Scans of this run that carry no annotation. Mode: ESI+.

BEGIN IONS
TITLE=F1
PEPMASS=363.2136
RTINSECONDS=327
107.0557 5
117.0771 4
147.1152 5
165.0182 4
202.1081 6
219.0153 4
231.0247 4
249.1127 13
259.0486 5
286.1976 5
331.1800 11
335.2191 5
361.2194 5
363.2121 100
END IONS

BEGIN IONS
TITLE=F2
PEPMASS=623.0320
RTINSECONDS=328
289.9428 6
331.9548 10
351.9602 9
393.9709 19
413.9753 15
415.9719 12
455.9851 16
457.9836 6
475.9934 23
477.9883 39
540.0054 99
541.0087 12
558.0154 32
623.0310 100
END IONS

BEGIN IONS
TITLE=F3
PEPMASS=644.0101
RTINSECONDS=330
137.1388 4
286.9877 7
301.2918 4
318.3003 12
319.2937 4
331.1896 24
332.1913 9
333.1945 8
335.2190 100
336.2196 27
337.2016 3
351.1840 4
602.0186 4
641.2769 3
END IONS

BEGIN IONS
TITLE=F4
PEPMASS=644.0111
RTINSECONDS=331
190.1676 4
264.2652 4
282.2777 19
283.2856 5
300.2901 32
318.3002 100
319.3008 27
331.1873 19
332.1909 5
333.2078 5
335.2163 46
336.2191 12
437.2181 4
644.0031 7
END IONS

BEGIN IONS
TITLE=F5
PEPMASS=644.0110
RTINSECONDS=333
135.1223 5
270.2755 5
277.1366 4
279.2271 4
282.2961 5
309.0583 4
318.3007 20
331.1863 100
332.1893 32
333.1951 10
334.2055 5
335.2206 30
336.2153 7
337.2735 5
END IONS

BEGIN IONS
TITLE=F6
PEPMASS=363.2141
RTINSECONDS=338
107.0551 11
148.0784 16
153.0402 26
159.0645 12
160.0814 13
176.0725 8
187.0554 9
188.0746 25
217.0977 100
218.1046 83
219.1100 12
245.0935 33
246.0994 24
363.2114 12
END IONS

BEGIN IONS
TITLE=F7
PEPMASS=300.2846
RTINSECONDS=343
140.1470 26
155.0884 7
202.1081 11
209.1554 6
211.1450 6
235.1685 9
252.2693 42
253.2723 22
264.2711 16
265.2521 11
282.2776 100
283.2840 15
284.2874 7
298.2997 8
END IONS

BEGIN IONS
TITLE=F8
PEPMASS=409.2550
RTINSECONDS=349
154.0626 5
157.1031 5
169.0480 13
175.1505 8
183.1163 6
184.0762 5
211.0967 6
251.0941 5
257.1029 9
269.1389 7
276.2276 5
281.1367 100
282.1382 14
321.1682 39
END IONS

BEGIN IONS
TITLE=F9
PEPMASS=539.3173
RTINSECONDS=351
101.0764 12
104.1120 22
121.1070 5
128.0756 13
146.9835 30
184.0777 10
256.1304 98
257.1375 11
270.1497 5
337.2717 19
355.1953 24
454.2632 5
483.2493 100
536.6225 7
END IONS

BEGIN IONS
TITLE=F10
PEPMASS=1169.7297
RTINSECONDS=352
136.0776 9
146.0941 8
197.1274 8
212.1104 9
239.1126 8
240.0998 13
257.1251 15
279.1713 9
359.1739 7
370.2101 12
416.2083 9
466.2683 7
472.2643 7
1169.7264 100
END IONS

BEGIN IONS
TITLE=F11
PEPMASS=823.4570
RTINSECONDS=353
142.0898 6
257.1137 40
271.1288 82
272.1322 9
284.1625 18
341.2177 6
342.2014 10
356.1801 5
369.2155 19
370.1972 100
371.2010 16
455.2474 45
456.2493 13
469.2627 5
END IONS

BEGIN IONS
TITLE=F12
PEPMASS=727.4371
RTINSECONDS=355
201.1603 35
215.1756 17
257.1129 98
270.1462 19
356.1802 40
369.2128 29
370.1962 100
371.1997 23
441.2357 32
455.2493 85
456.2523 25
631.4135 49
632.4167 19
645.4288 21
END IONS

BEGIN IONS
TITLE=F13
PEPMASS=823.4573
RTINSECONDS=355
128.0733 6
257.1136 100
258.1174 14
266.1519 4
270.1460 18
271.1327 6
284.1605 18
342.2015 17
369.2126 37
370.1976 98
371.1990 17
454.2661 12
455.2503 55
456.2528 15
END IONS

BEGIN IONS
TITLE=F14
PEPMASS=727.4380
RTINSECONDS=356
201.1609 41
257.1135 87
270.1461 12
342.2021 19
356.1818 10
369.2142 24
370.1966 100
371.1999 20
383.2290 10
409.2813 12
455.2492 83
456.2518 25
631.4150 59
632.4191 19
END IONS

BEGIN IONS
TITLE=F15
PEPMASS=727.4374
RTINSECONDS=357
201.1597 39
215.1774 15
257.1142 99
270.1439 16
324.2288 16
342.2018 21
369.2117 39
370.1999 100
371.2011 17
409.2794 18
455.2510 85
456.2506 22
631.4166 32
632.4153 16
END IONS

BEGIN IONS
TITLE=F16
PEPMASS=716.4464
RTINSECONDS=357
201.1613 32
211.1442 14
257.1136 100
258.1152 15
284.1594 28
324.2282 34
342.1997 12
369.2126 63
370.1974 100
371.2018 18
409.2793 47
410.2811 14
455.2507 67
456.2549 17
END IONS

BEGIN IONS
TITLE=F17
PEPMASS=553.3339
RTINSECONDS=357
101.0756 9
114.0948 10
142.0884 20
183.1142 8
200.1395 21
242.1185 7
256.1261 7
257.1126 7
270.1457 100
271.1457 15
327.2059 7
328.2078 6
369.2107 19
370.2190 7
END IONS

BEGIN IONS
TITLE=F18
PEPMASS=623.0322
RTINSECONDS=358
211.1449 24
324.2277 28
331.9546 12
393.9702 22
409.2793 11
413.9772 13
415.9716 12
455.9876 21
475.9942 22
477.9883 40
540.0053 97
541.0089 12
558.0156 32
623.0307 100
END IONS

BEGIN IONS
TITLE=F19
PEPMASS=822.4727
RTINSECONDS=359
128.0732 6
242.1517 3
256.1291 100
257.1165 16
284.1615 4
341.2180 7
342.2000 4
369.2107 79
370.2075 18
371.2200 4
433.2331 4
454.2630 35
455.2573 17
456.2495 3
END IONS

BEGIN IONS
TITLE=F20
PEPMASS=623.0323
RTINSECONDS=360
211.1462 17
324.2273 20
331.9529 13
351.9587 10
393.9711 22
413.9759 14
415.9729 12
455.9879 17
475.9904 24
477.9896 38
540.0051 100
541.0049 12
558.0155 33
623.0320 96
END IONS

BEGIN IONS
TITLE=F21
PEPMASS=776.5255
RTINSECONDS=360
774.5090 1
776.5248 100
END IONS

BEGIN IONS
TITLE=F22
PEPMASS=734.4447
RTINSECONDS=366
215.1758 49
257.1136 69
270.1449 22
342.2004 16
369.2123 22
370.1969 100
371.2000 22
383.2271 16
409.2801 12
455.2491 92
456.2540 23
469.2733 12
645.4312 57
646.4307 21
END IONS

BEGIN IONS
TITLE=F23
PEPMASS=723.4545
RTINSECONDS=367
215.1751 22
257.1131 82
258.1170 12
271.1281 12
284.1597 23
324.2276 35
369.2114 52
370.1965 100
371.1994 19
409.2792 49
410.2825 13
411.2713 13
455.2481 68
456.2502 19
END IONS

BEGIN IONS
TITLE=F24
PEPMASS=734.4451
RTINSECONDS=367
215.1776 53
256.1287 33
257.1139 83
270.1437 29
369.2130 51
370.1975 100
371.2020 23
383.2276 31
384.2212 24
409.2780 29
455.2495 81
456.2576 22
468.2799 26
645.4296 56
END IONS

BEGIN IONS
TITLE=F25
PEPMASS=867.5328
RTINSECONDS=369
296.1961 22
300.1548 29
381.2489 29
413.2387 47
498.2913 100
499.2941 29
523.3240 23
608.3763 35
612.4080 78
613.4114 28
711.4050 69
712.4073 26
810.4725 28
839.5375 47
END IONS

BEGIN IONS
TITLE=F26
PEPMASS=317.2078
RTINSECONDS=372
105.0735 14
119.0952 8
131.0905 6
159.1214 9
161.0961 9
161.1392 10
203.1391 7
213.1737 9
271.2035 7
273.1548 6
283.1529 8
300.2659 7
300.2878 7
317.2051 100
END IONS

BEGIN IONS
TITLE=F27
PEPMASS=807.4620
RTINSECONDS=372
169.1001 7
256.1304 7
257.1125 100
258.1149 13
268.1656 19
270.1451 8
271.1277 10
342.2011 18
353.2172 16
370.1958 83
371.1992 19
384.2110 7
455.2495 52
456.2526 14
END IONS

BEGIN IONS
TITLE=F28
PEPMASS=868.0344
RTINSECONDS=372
286.1377 31
296.1967 47
381.2474 58
399.2229 55
484.2747 91
485.2752 30
498.2926 55
523.3189 34
608.3765 53
612.4068 95
613.4055 33
711.4010 100
712.4087 33
839.5342 39
END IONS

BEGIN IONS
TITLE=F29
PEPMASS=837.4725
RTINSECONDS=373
142.0894 11
257.1126 6
271.1286 100
272.1312 13
284.1598 13
328.1845 4
356.2164 13
369.2122 17
370.2006 6
384.2109 85
385.2135 19
455.2495 4
469.2630 52
470.2658 11
END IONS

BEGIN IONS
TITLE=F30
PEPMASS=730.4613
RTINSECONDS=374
215.1765 31
257.1139 14
271.1289 100
284.1603 22
324.2276 38
369.2123 59
370.2052 16
384.2124 96
385.2154 18
409.2795 65
410.2839 18
469.2643 79
470.2679 21
692.4353 15
END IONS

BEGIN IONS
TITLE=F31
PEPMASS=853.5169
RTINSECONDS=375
256.1306 21
296.1971 25
355.1971 44
381.2491 34
440.2494 74
441.2514 16
442.2634 15
509.3077 20
612.4078 100
613.4113 34
653.3610 56
654.3658 18
724.4006 23
809.4532 27
END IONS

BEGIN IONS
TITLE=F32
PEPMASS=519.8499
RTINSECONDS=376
118.1276 14
184.1716 21
212.1659 71
257.1241 13
269.1861 100
270.1901 15
271.1416 14
271.1783 12
299.1716 27
340.2595 25
356.1936 22
367.2331 10
368.2532 39
453.3069 16
END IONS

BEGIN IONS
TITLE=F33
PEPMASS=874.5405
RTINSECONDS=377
296.1956 20
300.1555 36
381.2487 27
413.2392 60
498.2924 30
512.3073 100
513.3101 27
523.3229 22
608.3774 34
612.4084 62
613.4119 19
626.4224 19
725.4211 37
839.5375 29
END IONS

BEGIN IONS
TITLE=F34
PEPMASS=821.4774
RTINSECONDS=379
142.0894 11
169.0998 5
268.1661 18
269.1686 4
271.1286 100
272.1315 13
328.1866 4
353.2156 18
356.2152 12
370.1974 3
384.2112 82
385.2148 17
469.2640 51
470.2669 13
END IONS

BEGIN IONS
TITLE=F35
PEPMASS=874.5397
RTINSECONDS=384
296.1960 29
300.1541 27
381.2503 41
413.2384 58
498.2921 100
499.2927 22
509.3060 24
512.3079 25
612.4066 75
613.4103 26
711.4038 34
725.4188 31
810.4694 21
853.5479 29
END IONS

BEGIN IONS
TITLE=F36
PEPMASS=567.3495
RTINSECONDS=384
101.0766 11
128.0745 13
142.0880 4
214.1576 8
228.1350 4
242.1515 4
256.1301 100
257.1328 10
270.1451 13
369.2144 19
370.2174 4
END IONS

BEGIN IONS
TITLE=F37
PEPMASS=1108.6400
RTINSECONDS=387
256.1299 13
355.1962 42
356.2006 7
440.2495 100
441.2519 23
454.2639 9
568.3102 22
667.3778 98
668.3815 34
738.4152 46
739.4189 19
823.4705 40
824.4735 20
1108.6427 9
END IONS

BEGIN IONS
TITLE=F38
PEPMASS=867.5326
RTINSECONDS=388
256.1299 29
296.1962 26
355.1968 70
381.2484 42
440.2494 100
442.2639 26
454.2656 34
509.3082 25
612.4082 27
626.4241 99
627.4272 35
667.3777 74
668.3805 26
823.4703 29
END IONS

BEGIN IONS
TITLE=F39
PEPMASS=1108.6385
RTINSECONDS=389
256.1282 12
355.1962 34
440.2485 80
441.2521 16
454.2653 40
455.2683 11
568.3079 19
667.3773 100
668.3848 31
738.4130 36
739.4186 16
823.4675 41
824.4763 18
1108.6486 11
END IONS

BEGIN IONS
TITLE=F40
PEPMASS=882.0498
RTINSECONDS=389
296.1966 19
300.1551 36
381.2488 29
413.2396 61
498.2911 36
512.3076 100
513.3111 30
523.3234 19
608.3765 28
612.4072 50
626.4240 20
725.4205 24
739.4358 38
839.5323 28
END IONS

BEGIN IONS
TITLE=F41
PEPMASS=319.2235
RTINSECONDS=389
97.0742 7
115.0416 6
120.0884 4
122.1183 4
151.9997 4
156.0499 6
159.1191 5
176.0958 5
191.1676 5
207.1026 5
229.0713 10
263.1605 5
280.2286 4
319.2230 100
END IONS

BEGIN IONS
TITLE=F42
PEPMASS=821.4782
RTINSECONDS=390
142.0896 12
169.0997 5
184.0756 5
257.1137 8
268.1658 18
271.1292 100
272.1321 13
353.2173 15
356.2180 11
370.1983 7
384.2120 82
385.2145 17
469.2646 49
470.2667 14
END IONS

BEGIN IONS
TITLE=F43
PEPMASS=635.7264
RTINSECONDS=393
169.1358 12
197.1296 25
199.1088 59
242.1514 14
270.1448 100
271.1486 18
282.1803 63
299.1711 35
319.2237 13
355.1966 87
356.2003 18
384.2227 26
395.2657 16
440.2500 35
END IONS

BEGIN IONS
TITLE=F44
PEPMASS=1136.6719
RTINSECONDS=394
355.1974 53
356.2046 6
440.2477 100
441.2537 19
498.2864 8
568.3077 15
653.3599 68
654.3651 19
738.4141 76
739.4136 41
740.4180 8
851.4977 18
852.5001 9
1136.6672 12
END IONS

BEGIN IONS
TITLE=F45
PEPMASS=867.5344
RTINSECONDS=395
270.1454 20
296.1965 29
369.2129 52
381.2484 43
454.2653 100
455.2704 21
496.3126 20
509.3069 30
612.4077 50
626.4242 86
627.4272 28
667.3785 48
681.3944 30
823.4686 26
END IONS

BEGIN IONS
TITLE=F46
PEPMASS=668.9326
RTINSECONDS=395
212.1659 32
269.1856 79
270.1890 13
299.1717 30
340.2584 31
356.1924 18
368.2538 100
369.2562 20
384.2234 17
453.3070 60
454.3086 16
469.2766 23
512.2823 17
597.3327 15
END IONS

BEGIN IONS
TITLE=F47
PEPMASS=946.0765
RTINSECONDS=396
282.1819 13
341.1809 29
395.2652 11
454.2667 28
667.3789 31
668.3812 12
752.4329 39
753.4367 16
768.5016 72
769.4898 100
770.4911 39
771.4951 8
837.4875 44
838.4893 19
END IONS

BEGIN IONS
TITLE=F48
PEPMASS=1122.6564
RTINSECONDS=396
256.1313 18
341.1820 69
355.1961 13
454.2649 100
455.2684 20
582.3240 15
667.3775 70
668.3801 29
681.3924 22
752.4295 90
753.4341 37
837.4811 78
838.4861 39
1122.6610 13
END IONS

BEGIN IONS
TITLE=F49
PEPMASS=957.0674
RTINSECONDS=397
341.1823 47
355.1986 43
440.2506 38
454.2687 24
653.3638 27
667.3732 31
738.4200 32
752.4349 39
769.4864 85
770.4885 47
790.4805 76
791.4686 100
792.4728 45
837.4900 44
END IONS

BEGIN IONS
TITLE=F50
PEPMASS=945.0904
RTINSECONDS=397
282.1805 8
355.1974 13
395.2643 7
440.2485 20
653.3641 16
654.3673 6
738.4152 26
739.4175 10
768.4999 100
769.4991 53
770.4984 16
837.4876 6
851.5008 9
922.5409 8
END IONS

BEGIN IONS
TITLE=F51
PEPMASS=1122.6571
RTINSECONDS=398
355.1976 41
369.2117 28
440.2485 68
454.2653 100
455.2656 23
468.2849 25
653.3637 30
667.3766 35
681.3953 53
682.3980 25
738.4165 40
752.4312 59
837.4854 62
838.4888 26
END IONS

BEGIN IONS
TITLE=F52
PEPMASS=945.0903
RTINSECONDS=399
282.1807 16
355.1952 18
440.2500 40
467.3128 19
468.3132 12
523.3293 12
653.3621 24
667.3819 14
738.4171 23
739.4253 16
752.4312 12
768.4991 100
769.4957 85
770.4913 31
END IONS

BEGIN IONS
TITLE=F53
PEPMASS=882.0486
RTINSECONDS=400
296.1979 41
300.1566 31
369.2131 45
381.2484 60
413.2410 63
454.2659 47
468.2827 50
498.2943 100
499.2971 30
512.3075 30
612.4137 56
626.4274 52
648.4156 30
725.4214 59
END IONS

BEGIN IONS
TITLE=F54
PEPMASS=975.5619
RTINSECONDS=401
270.1466 21
355.1935 31
356.2066 19
440.2482 61
441.2565 18
497.2764 17
653.3548 33
738.4130 46
739.4247 18
769.4897 23
791.4653 100
792.4625 61
807.4480 26
975.5697 95
END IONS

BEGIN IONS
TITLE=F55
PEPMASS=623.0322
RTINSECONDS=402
211.1454 11
296.1955 15
331.9550 13
351.9592 9
393.9700 18
413.9772 15
415.9707 11
455.9866 20
475.9920 19
477.9879 38
540.0051 100
541.0092 12
558.0156 33
623.0325 92
END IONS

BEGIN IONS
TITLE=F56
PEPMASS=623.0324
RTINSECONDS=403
289.9422 6
331.9524 10
351.9597 8
353.9547 6
393.9688 17
413.9764 13
415.9717 12
455.9866 22
475.9932 21
477.9881 38
540.0056 94
541.0083 11
558.0161 31
623.0319 100
END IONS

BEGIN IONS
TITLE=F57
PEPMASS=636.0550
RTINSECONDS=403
197.1291 41
199.1103 51
214.1218 13
242.1492 20
270.1457 100
271.1438 21
282.1805 84
283.1862 15
299.1716 33
355.1960 82
356.1983 24
384.2193 22
395.2660 18
440.2516 30
END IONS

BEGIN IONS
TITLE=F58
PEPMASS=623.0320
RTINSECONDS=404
289.9448 6
331.9554 14
351.9606 8
353.9547 5
393.9715 22
413.9769 11
415.9714 14
455.9896 20
475.9951 21
477.9903 34
540.0074 96
541.0104 10
558.0190 31
623.0343 100
END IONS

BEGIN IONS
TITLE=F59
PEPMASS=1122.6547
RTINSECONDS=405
341.1845 39
355.1974 67
369.2117 39
440.2498 100
454.2606 79
468.2817 78
653.3604 58
667.3761 66
681.3967 53
738.4189 73
752.4315 79
753.4379 40
837.4896 74
838.4918 53
END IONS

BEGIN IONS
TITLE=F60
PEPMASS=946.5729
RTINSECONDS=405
282.1826 12
355.1981 20
395.2622 10
440.2496 27
483.3058 9
524.3046 9
653.3625 21
654.3619 8
738.4128 28
739.4154 11
769.4822 100
770.4857 42
771.4890 12
922.5444 9
END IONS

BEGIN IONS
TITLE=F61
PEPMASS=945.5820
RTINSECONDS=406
282.1823 11
355.1977 26
395.2675 9
440.2494 33
524.3090 9
653.3621 23
654.3616 10
738.4185 28
739.4178 12
769.4827 100
770.4911 35
771.4856 9
851.4999 9
922.5412 8
END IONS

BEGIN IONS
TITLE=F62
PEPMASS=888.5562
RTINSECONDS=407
296.1961 16
300.1551 37
381.2486 30
413.2386 62
498.2910 23
512.3066 100
513.3088 30
537.3398 16
612.4072 56
613.4109 20
622.3917 26
725.4193 17
739.4348 41
853.5496 28
END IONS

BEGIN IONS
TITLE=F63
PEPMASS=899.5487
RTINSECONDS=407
296.1970 11
300.1546 28
381.2500 14
413.2392 56
414.2462 11
498.2900 13
512.3074 100
513.3116 32
634.3904 32
635.3951 10
739.4352 37
740.4394 16
875.5347 25
876.5422 14
END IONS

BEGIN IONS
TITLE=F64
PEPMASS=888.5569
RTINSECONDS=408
296.1976 17
300.1559 33
381.2500 28
413.2383 59
426.2713 14
512.3069 100
513.3096 34
537.3374 15
612.4080 52
613.4128 16
622.3932 20
739.4359 36
740.4368 17
853.5516 22
END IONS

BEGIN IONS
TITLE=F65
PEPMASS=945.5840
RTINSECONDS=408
282.1840 19
355.1960 22
356.1977 10
395.2647 10
440.2516 42
523.3195 10
653.3658 29
654.3622 9
738.4168 30
739.4116 15
768.4991 18
769.4841 100
770.4866 45
771.4885 14
END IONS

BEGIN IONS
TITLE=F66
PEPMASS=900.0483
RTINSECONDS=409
296.1949 18
300.1642 18
382.2505 12
413.2361 48
498.2998 18
512.3087 100
513.3045 27
612.4122 20
626.4163 12
634.4031 14
739.4418 15
740.4369 17
875.5493 19
876.5428 12
END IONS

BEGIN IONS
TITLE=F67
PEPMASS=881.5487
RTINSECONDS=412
184.0745 20
270.1441 25
296.1955 20
369.2126 73
370.2131 20
381.2484 30
442.2650 14
468.2799 100
469.2846 37
509.3097 14
626.4252 61
627.4340 17
695.4087 43
851.5037 14
END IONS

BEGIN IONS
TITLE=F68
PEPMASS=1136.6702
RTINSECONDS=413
270.1415 28
355.2011 51
440.2458 40
468.2777 100
469.2807 30
653.3658 28
681.3951 26
695.4164 39
696.4199 19
738.4100 34
766.4453 56
767.4393 27
851.4995 54
852.5096 28
END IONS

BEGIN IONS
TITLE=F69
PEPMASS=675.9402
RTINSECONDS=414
184.0747 100
212.1654 32
283.2020 41
284.2037 9
299.1716 16
354.2724 14
376.3194 11
382.2700 57
383.2741 13
384.2194 10
467.3229 26
469.2713 12
586.3846 8
597.3367 8
END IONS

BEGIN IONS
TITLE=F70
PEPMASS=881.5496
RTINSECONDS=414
184.0757 44
270.1481 34
296.1958 34
397.2441 34
468.2782 75
482.2965 32
496.3154 81
509.3122 32
523.3245 24
626.4227 100
627.4255 40
695.4218 23
723.4286 23
724.4308 29
END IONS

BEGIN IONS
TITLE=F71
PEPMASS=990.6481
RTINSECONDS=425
368.2552 1
369.2523 1
511.3390 1
519.2659 1
744.4291 1
744.5052 6
745.5076 3
746.5005 2
930.6278 2
931.6326 1
988.6384 1
990.6494 100
END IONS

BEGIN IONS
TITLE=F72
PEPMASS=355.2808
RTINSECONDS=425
97.1107 3
111.1217 4
266.2238 3
282.3086 3
296.3294 37
297.3358 8
300.3253 3
303.1909 3
306.2153 3
318.2859 3
336.3584 4
338.3757 45
339.3777 6
355.2812 100
END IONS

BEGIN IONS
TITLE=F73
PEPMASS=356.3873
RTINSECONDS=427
100.1172 5
296.3310 28
297.3352 11
338.3766 100
339.3813 27
354.4055 4
356.3871 14
END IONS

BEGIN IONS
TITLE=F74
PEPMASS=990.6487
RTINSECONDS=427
103.0580 3
187.1433 4
197.1240 3
259.1194 3
371.2229 4
378.3166 4
383.2211 4
440.2432 4
453.2946 4
455.3039 4
744.4943 9
745.5098 4
746.5120 4
990.6480 100
END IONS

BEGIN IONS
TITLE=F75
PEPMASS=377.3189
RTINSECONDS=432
107.0913 12
142.0805 9
149.1352 7
157.1046 100
158.1053 12
159.1200 62
160.1220 7
171.1165 9
197.1344 11
211.1523 5
251.1802 11
253.1949 5
311.2959 6
377.3193 54
END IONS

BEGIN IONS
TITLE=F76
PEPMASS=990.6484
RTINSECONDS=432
257.1617 1
296.1944 1
368.2576 1
377.3265 1
471.2318 1
511.3391 1
515.3383 1
744.5027 3
745.4000 1
745.5050 4
746.5052 1
930.6284 1
972.6486 1
990.6516 100
END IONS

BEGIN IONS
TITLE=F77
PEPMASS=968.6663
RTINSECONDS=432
255.1713 20
270.2156 20
282.1845 18
340.2596 47
355.1960 24
368.2524 100
369.2526 33
453.3074 74
454.3056 28
467.3232 12
468.2838 14
510.3271 62
511.3250 20
722.5156 16
END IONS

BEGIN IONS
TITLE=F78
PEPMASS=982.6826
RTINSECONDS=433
213.1967 8
255.1714 21
270.2177 13
340.2585 32
346.2577 17
368.2536 97
369.2566 22
459.3402 9
467.3222 100
468.3261 25
516.3613 9
524.3435 85
525.3459 24
637.4277 23
END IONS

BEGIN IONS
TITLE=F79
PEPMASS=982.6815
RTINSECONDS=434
213.1977 9
255.1702 26
270.2196 12
340.2571 37
346.2576 16
368.2536 100
369.2567 26
439.3283 8
459.3417 8
467.3212 89
468.3242 24
524.3430 67
525.3451 16
637.4286 18
END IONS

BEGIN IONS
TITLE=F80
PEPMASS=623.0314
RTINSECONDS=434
289.9436 7
331.9541 10
351.9597 9
393.9692 22
413.9753 16
415.9703 15
455.9868 21
457.9823 7
475.9935 22
477.9888 39
540.0052 100
541.0085 11
558.0163 33
623.0316 96
END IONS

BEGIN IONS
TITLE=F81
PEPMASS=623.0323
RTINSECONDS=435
289.9422 9
331.9535 15
351.9581 10
393.9689 24
413.9740 17
415.9708 15
455.9854 22
475.9915 26
477.9871 43
478.9883 6
540.0051 100
541.0065 14
558.0170 33
623.0322 89
END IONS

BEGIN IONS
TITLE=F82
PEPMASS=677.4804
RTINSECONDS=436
121.1040 1
135.1239 1
184.0767 13
185.0818 1
199.1507 1
249.2343 1
257.2162 1
313.2755 1
349.2281 1
393.1355 1
495.4184 1
577.5148 1
581.3820 1
677.4796 100
END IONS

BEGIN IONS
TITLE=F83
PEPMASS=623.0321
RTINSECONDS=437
289.9428 7
331.9532 12
351.9604 8
393.9706 23
413.9753 13
415.9712 14
455.9858 18
475.9943 24
477.9892 41
540.0052 100
541.0076 9
558.0148 34
559.0215 6
623.0322 97
END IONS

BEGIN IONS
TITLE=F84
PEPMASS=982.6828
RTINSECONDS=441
255.1708 21
270.2181 22
340.2590 33
346.2584 11
368.2543 100
369.2574 22
459.3419 8
467.3223 81
468.3253 21
516.3632 9
524.3445 55
525.3467 17
637.4285 13
736.5366 8
END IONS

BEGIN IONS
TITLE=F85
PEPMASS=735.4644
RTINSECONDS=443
207.1002 22
263.1260 21
445.2574 22
447.2345 100
448.2380 26
451.3179 63
452.3223 45
461.2502 48
463.2643 23
487.2631 27
573.3401 24
575.3535 30
607.3471 52
647.3788 24
END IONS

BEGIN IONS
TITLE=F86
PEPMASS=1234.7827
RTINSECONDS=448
99.0920 8
181.0880 6
197.0787 6
403.2869 6
426.2490 6
467.3062 8
558.3726 6
639.4054 9
808.4592 6
1130.7474 8
1190.7910 13
1191.7751 8
1192.7627 8
1234.7917 100
END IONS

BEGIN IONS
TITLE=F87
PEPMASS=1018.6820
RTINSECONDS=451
123.0848 3
157.0961 2
163.1160 2
175.1092 2
184.0745 2
193.0943 2
227.0228 2
272.1000 2
540.5195 3
607.3453 2
744.4995 12
745.5055 3
772.5433 3
1018.6835 100
END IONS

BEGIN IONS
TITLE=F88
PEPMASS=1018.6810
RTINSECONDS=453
164.1126 5
166.0991 4
209.1156 5
299.1908 5
301.2112 6
381.1490 5
405.2238 6
409.2624 5
453.3035 5
497.2514 5
526.3978 4
613.4454 7
903.5134 6
1018.6828 100
END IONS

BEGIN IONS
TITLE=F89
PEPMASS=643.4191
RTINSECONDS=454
191.1067 5
207.1010 8
208.1058 4
219.1045 11
220.1061 9
247.1277 4
249.1094 5
277.1036 100
278.1105 19
331.1869 9
347.1823 14
348.1854 4
349.2007 14
643.4188 10
END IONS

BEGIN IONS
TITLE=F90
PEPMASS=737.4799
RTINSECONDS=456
207.1026 22
263.1269 19
335.1450 19
349.1632 17
447.2328 100
448.2404 24
461.2505 19
559.3575 15
573.3397 25
577.3604 25
599.5013 24
607.3469 28
735.5222 19
737.4803 19
END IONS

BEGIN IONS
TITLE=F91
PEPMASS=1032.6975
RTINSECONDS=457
355.2038 1
467.3184 1
758.5175 5
759.5230 2
760.5302 1
944.6392 1
945.6354 1
1030.6941 1
1032.6965 100
END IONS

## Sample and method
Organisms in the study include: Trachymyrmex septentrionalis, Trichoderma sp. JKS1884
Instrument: maXis
Material: fungus garden
Treatment: PBS control
Time: day 4
Extract: dichloromethane:methanol 2:1
Project: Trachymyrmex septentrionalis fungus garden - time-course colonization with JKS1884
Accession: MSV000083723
